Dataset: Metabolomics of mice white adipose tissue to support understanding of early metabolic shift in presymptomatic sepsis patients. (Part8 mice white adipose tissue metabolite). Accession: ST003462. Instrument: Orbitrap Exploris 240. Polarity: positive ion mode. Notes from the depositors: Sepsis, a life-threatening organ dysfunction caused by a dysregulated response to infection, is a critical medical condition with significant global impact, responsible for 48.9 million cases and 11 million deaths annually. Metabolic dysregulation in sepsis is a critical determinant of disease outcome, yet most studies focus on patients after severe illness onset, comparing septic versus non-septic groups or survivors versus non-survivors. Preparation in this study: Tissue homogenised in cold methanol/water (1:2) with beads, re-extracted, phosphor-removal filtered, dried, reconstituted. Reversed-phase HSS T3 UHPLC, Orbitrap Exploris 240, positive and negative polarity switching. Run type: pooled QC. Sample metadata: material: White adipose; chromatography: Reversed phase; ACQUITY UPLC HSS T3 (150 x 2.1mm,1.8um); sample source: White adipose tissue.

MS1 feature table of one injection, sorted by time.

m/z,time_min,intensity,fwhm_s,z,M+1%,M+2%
116.986,6.79,1.4e5,10,-,-,-
708.107,6.79,1.3e5,3,-,-,-
263.889,6.79,7.7e4,9,-,-,-
489.766,6.80,7.9e5,3,2,55,-
401.276,6.80,7.6e5,3,-,-,-
698.864,6.80,6.3e5,3,-,-,-
193.143,6.80,5.8e5,5,-,-,-
698.613,6.80,4.0e5,3,2,133,-
931.148,6.80,3.4e5,3,3,135,-
522.304,6.80,3.0e5,3,-,-,-
423.258,6.80,2.9e5,3,-,-,-
271.108,6.80,2.8e5,2,-,-,-
699.365,6.80,2.1e5,3,-,-,-
88.021,6.80,1.8e5,4,-,-,-
506.785,6.80,1.6e5,3,-,-,-
685.791,6.80,9.9e4,3,-,-,-
215.093,6.80,9.4e4,11,-,-,-
330.239,6.81,8.6e5,3,-,-,-
277.158,6.81,3.7e5,3,-,-,-
352.221,6.81,2.8e5,3,-,-,-
311.206,6.81,1.8e5,5,-,-,-
328.233,6.81,1.6e5,4,-,-,-
188.093,6.81,1.6e5,3,-,-,-
101.060,6.81,1.5e5,9,-,-,-
313.310,6.81,7.4e4,6,-,-,-
792.292,6.82,4.0e5,3,-,-,-
792.092,6.82,3.7e5,5,-,-,-
792.391,6.82,3.4e5,3,-,-,-
791.991,6.82,3.3e5,3,2,85,-
318.181,6.82,3.1e5,3,-,-,-
143.070,6.82,3.0e5,3,-,-,-
720.266,6.82,2.7e5,3,-,-,-
879.986,6.82,2.3e5,3,3,97,-
111.044,6.82,1.3e5,4,-,-,-
128.107,6.82,8.9e4,9,-,-,-
316.223,6.83,4.8e5,3,-,-,-
880.100,6.83,4.5e5,3,-,-,-
792.192,6.83,4.4e5,3,-,-,-
880.212,6.83,3.2e5,3,-,-,-
333.699,6.83,2.7e5,3,-,-,-
428.797,6.83,2.5e5,3,-,-,-
342.212,6.83,2.3e5,3,-,-,-
296.183,6.83,1.9e5,3,-,-,-
720.175,6.83,1.2e5,5,-,-,-
172.152,6.83,9.3e4,10,-,-,-
109.065,6.83,8.0e4,8,-,-,-
188.128,6.84,8.4e5,3,-,-,-
714.902,6.84,7.0e5,3,2,74,-
604.009,6.84,3.8e5,3,3,84,-
152.107,6.84,3.1e5,4,-,-,-
153.091,6.84,3.1e5,6,-,-,-
696.595,6.84,3.1e5,3,-,-,-
301.152,6.84,3.0e5,3,-,-,-
733.712,6.84,2.6e5,4,-,-,-
202.144,6.84,2.5e5,3,-,-,-
125.096,6.84,2.5e5,19,-,-,-
142.123,6.84,2.1e5,3,-,-,-
214.144,6.84,2.0e5,3,-,-,-
135.080,6.84,1.9e5,3,-,-,-
123.080,6.84,1.7e5,6,-,-,-
696.996,6.84,1.7e5,3,-,-,-
284.207,6.84,1.6e5,3,-,-,-
154.123,6.84,1.2e5,4,-,-,-
938.476,6.84,1.1e5,3,-,-,-
879.764,6.84,1.1e5,3,-,-,-
173.961,6.84,9.7e4,10,-,-,-
271.116,6.84,9.2e4,3,-,-,-
673.352,6.84,7.6e4,3,-,-,-
213.112,6.84,7.5e4,3,-,-,-
83.060,6.84,7.3e4,10,-,-,-
387.260,6.85,3.3e5,3,-,-,-
232.154,6.85,3.0e5,3,-,-,-
141.091,6.85,2.3e5,4,-,-,-
211.133,6.85,2.0e5,7,-,-,-
803.588,6.85,1.5e5,3,-,-,-
755.289,6.85,1.3e5,3,-,-,-
803.441,6.85,1.3e5,5,-,-,-
229.143,6.85,9.3e4,3,-,-,-
120.102,6.85,7.4e4,9,-,-,-
131.961,6.85,7.0e4,5,-,-,-
734.074,6.86,7.3e5,3,3,138,-
173.117,6.86,6.1e5,5,-,-,-
342.239,6.86,3.6e5,3,-,-,-
780.689,6.86,1.2e5,3,-,-,-
287.148,6.86,1.2e5,7,-,-,-
141.102,6.86,8.3e4,9,-,-,-
652.412,6.87,7.1e5,3,-,-,-
109.101,6.87,4.7e5,8,-,-,-
683.379,6.87,4.6e5,3,2,70,-
326.709,6.87,4.4e5,3,-,-,-
755.121,6.87,2.0e5,2,-,-,-
187.133,6.87,1.6e5,3,-,-,-
137.096,6.87,1.2e5,5,-,-,-
308.900,6.87,9.0e4,10,-,-,-
364.224,6.89,3.7e5,3,-,-,-
785.853,6.89,2.9e5,3,-,-,-
149.023,6.89,2.8e5,2,-,-,-
763.083,6.89,2.1e5,4,3,103,-
372.259,6.89,1.7e5,3,-,-,-
816.666,6.89,1.5e5,3,-,-,-
245.150,6.90,6.4e5,3,-,-,-
785.931,6.90,3.8e5,3,-,-,-
571.319,6.90,3.7e5,3,-,-,-
241.068,6.90,3.5e5,3,-,-,-
681.349,6.90,3.4e5,7,-,-,-
761.087,6.90,3.2e5,3,-,-,-
786.006,6.90,2.7e5,3,-,-,-
851.420,6.90,1.8e5,3,-,-,-
309.181,6.91,6.1e5,3,-,-,-
140.107,6.91,4.7e5,3,-,-,-
95.085,6.91,3.9e5,8,-,-,-
786.087,6.91,3.3e5,5,-,-,-
726.039,6.91,2.8e5,3,-,-,-
173.081,6.92,8.6e5,3,-,-,-
548.648,6.92,8.2e5,3,3,104,-
696.439,6.92,6.8e5,3,-,-,-
234.134,6.92,5.9e5,3,-,-,-
267.168,6.92,5.5e5,3,-,-,-
822.471,6.92,3.8e5,3,2,96,-
713.130,6.92,3.2e5,5,-,-,-
146.118,6.92,3.0e5,3,-,-,-
548.327,6.92,2.5e5,5,-,-,-
680.820,6.93,5.6e5,3,-,-,-
702.717,6.93,4.4e5,4,-,-,-
751.074,6.93,3.8e5,4,-,-,-
702.782,6.93,3.0e5,5,-,-,-
668.560,6.93,2.7e5,5,-,-,-
660.068,6.93,2.0e5,3,-,-,-
100.076,6.93,1.5e5,35,-,-,-
733.421,6.94,7.2e5,3,-,-,-
408.251,6.94,4.7e5,2,-,-,-
702.874,6.94,3.2e5,4,-,-,-
87.044,6.94,2.9e5,3,-,-,-
169.086,6.94,2.0e5,11,-,-,-
708.813,6.94,1.7e5,5,-,-,-
662.856,6.95,6.7e5,3,2,66,-
498.804,6.95,5.3e5,5,2,76,-
294.179,6.95,5.0e5,2,-,-,-
227.175,6.95,4.5e5,3,-,-,-
702.619,6.95,4.1e5,5,-,-,-
808.966,6.95,3.1e5,3,-,-,-
626.345,6.96,6.7e5,3,2,117,-
835.125,6.96,6.2e5,3,3,79,-
158.027,6.96,2.0e5,36,-,-,-
279.170,6.97,4.9e5,3,-,-,-
415.292,6.97,3.1e5,3,-,-,-
231.135,6.97,2.9e5,5,-,-,-
179.064,6.97,1.2e5,19,-,-,-
401.262,6.98,8.1e5,3,-,-,-
536.338,6.98,6.1e5,3,-,-,-
281.196,6.98,1.8e5,5,-,-,-
118.979,6.98,1.1e5,18,-,-,-
239.103,6.98,1.1e5,12,-,-,-
902.292,7.00,8.8e5,3,-,-,-
708.731,7.00,7.9e5,3,2,64,-
902.383,7.00,7.8e5,3,-,-,-
708.660,7.00,5.9e5,3,2,99,-
763.864,7.00,5.7e5,3,1,63,-
831.428,7.00,5.6e5,3,-,-,-
767.627,7.00,5.6e5,3,-,-,-
828.683,7.00,5.4e5,3,-,-,-
763.021,7.00,5.3e5,2,-,-,-
765.171,7.00,5.2e5,3,-,-,-
831.345,7.00,5.2e5,3,-,-,-
764.939,7.00,4.9e5,3,-,-,-
901.657,7.00,4.5e5,3,-,-,-
709.302,7.00,3.7e5,4,-,-,-
767.244,7.00,3.7e5,3,-,-,-
767.319,7.00,3.5e5,3,-,-,-
765.249,7.00,3.5e5,3,-,-,-
366.237,7.00,3.4e5,5,-,-,-
709.372,7.00,3.4e5,5,-,-,-
902.563,7.00,3.1e5,3,-,-,-
766.632,7.00,3.1e5,3,-,-,-
765.404,7.00,2.6e5,4,-,-,-
767.938,7.00,2.3e5,3,-,-,-
904.108,7.00,2.3e5,3,-,-,-
712.796,7.00,2.2e5,3,-,-,-
213.160,7.00,2.0e5,7,-,-,-
187.126,7.00,1.8e5,20,-,-,-
304.175,7.00,1.5e5,19,-,-,-
903.654,7.00,1.4e5,3,-,-,-
223.118,7.00,1.2e5,17,-,-,-
767.549,7.01,5.8e5,3,-,-,-
277.128,7.01,5.4e5,2,-,-,-
902.473,7.01,5.3e5,3,-,-,-
831.263,7.01,5.2e5,3,-,-,-
767.474,7.01,4.9e5,3,-,-,-
767.395,7.01,4.1e5,3,-,-,-
828.601,7.01,4.1e5,3,-,-,-
765.094,7.01,4.0e5,3,-,-,-
767.704,7.01,3.7e5,3,-,-,-
197.079,7.01,3.3e5,3,-,-,-
765.015,7.01,3.0e5,3,-,-,-
195.099,7.01,2.5e5,3,-,-,-
831.175,7.01,2.3e5,3,3,183,-
769.318,7.01,1.8e5,3,-,-,-
904.287,7.01,1.7e5,3,-,-,-
157.086,7.01,1.7e5,3,-,-,-
130.086,7.01,1.1e5,17,-,-,-
